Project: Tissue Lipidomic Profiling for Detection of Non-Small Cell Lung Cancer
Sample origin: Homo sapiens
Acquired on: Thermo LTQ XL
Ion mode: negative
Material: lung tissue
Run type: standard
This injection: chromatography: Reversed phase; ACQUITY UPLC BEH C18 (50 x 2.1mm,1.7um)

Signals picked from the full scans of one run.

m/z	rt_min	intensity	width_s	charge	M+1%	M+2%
136.998	14.78	8.0e4	47	-	-	-
124.998	14.80	7.8e5	8	-	-	-
112.984	14.82	2.7e6	9	-	-	-
133.998	14.84	3.8e5	22	-	-	-
248.973	14.84	4.2e4	9	-	-	-
136.014	14.94	8.0e4	8	-	-	-
248.972	14.96	3.7e4	12	-	-	-
112.984	15.02	2.9e6	11	-	-	-
124.998	15.02	7.6e5	19	-	-	-
133.998	15.02	3.6e5	11	-	-	-
144.026	15.06	1.2e5	84	-	-	-
141.019	15.06	2.5e4	21	-	-	-
132.866	15.12	6.7e4	5	-	-	-
205.839	15.12	6.4e4	9	-	-	-
215.867	15.12	5.3e4	6	-	-	-
134.863	15.12	3.8e4	7	-	-	-
239.949	15.12	3.4e4	9	-	-	-
248.973	15.18	4.2e4	15	-	-	-
112.984	15.20	2.8e6	8	-	-	-
133.998	15.22	3.8e5	44	-	-	-
137.023	15.25	8.1e4	22	1	17	-
135.030	15.27	1.2e5	26	-	-	-
136.014	15.27	7.6e4	21	-	-	-
280.938	15.27	2.6e4	46	-	-	-
124.998	15.29	7.8e5	21	-	-	-
164.009	15.29	7.5e4	169	-	-	-
112.980	15.29	3.1e4	19	-	-	-
274.981	15.35	2.5e4	35	-	-	-
112.984	15.41	3.0e6	6	-	-	-
135.030	15.43	1.0e5	7	-	-	-
248.946	15.45	2.5e4	82	-	-	-
137.023	15.47	9.0e4	33	-	-	-
136.998	15.49	8.1e4	33	-	-	-
505.331	15.51	5.7e4	101	-	-	-
207.836	15.51	3.8e4	12	-	-	-
257.818	15.51	2.5e4	8	-	-	-
135.030	15.53	1.1e5	5	-	-	-
145.998	15.55	3.5e5	5	-	-	-
121.028	15.57	1.6e5	25	-	-	-
124.998	15.61	7.2e5	5	-	-	-
135.030	15.61	1.2e5	7	-	-	-
136.014	15.63	7.7e4	24	-	-	-
112.984	15.65	2.7e6	7	-	-	-
145.998	15.65	3.6e5	9	-	-	-
239.027	15.65	2.5e4	11	-	-	-
500.783	15.73	6.7e4	11	-	-	-
145.998	15.85	3.4e5	17	-	-	-
133.998	15.85	3.2e5	7	-	-	-
228.905	15.90	3.6e4	105	-	-	-
136.014	15.96	7.2e4	19	-	-	-
141.019	15.96	3.1e4	28	-	-	-
134.046	15.98	3.9e4	70	-	-	-
119.006	16.00	3.3e4	62	-	-	-
239.949	16.00	2.6e4	7	-	-	-
229.920	16.00	2.5e4	9	-	-	-
133.998	16.02	3.5e5	14	-	-	-
150.018	16.02	2.6e4	96	-	-	-
124.998	16.22	7.1e5	12	-	-	-
137.023	16.24	8.0e4	46	-	-	-
133.998	16.26	3.3e5	32	-	-	-
145.998	16.50	3.4e5	84	-	-	-
133.998	16.71	2.9e5	9	-	-	-
135.030	16.89	1.2e5	9	-	-	-
124.998	16.91	6.5e5	38	-	-	-
112.984	16.93	2.6e6	27	-	-	-
133.998	16.99	3.0e5	15	-	-	-
135.030	17.05	1.1e5	6	-	-	-
133.998	17.15	2.9e5	8	-	-	-
138.018	17.21	6.8e4	26	-	-	-
112.984	17.23	2.5e6	21	-	-	-
135.030	17.31	1.0e5	37	-	-	-
138.018	17.31	5.4e4	5	-	-	-
137.023	17.40	8.4e4	7	-	-	-
133.998	17.54	2.8e5	5	-	-	-
112.984	17.60	2.6e6	14	-	-	-
145.998	17.66	2.7e5	6	-	-	-
112.984	17.78	2.5e6	13	-	-	-
145.998	17.86	2.8e5	19	-	-	-
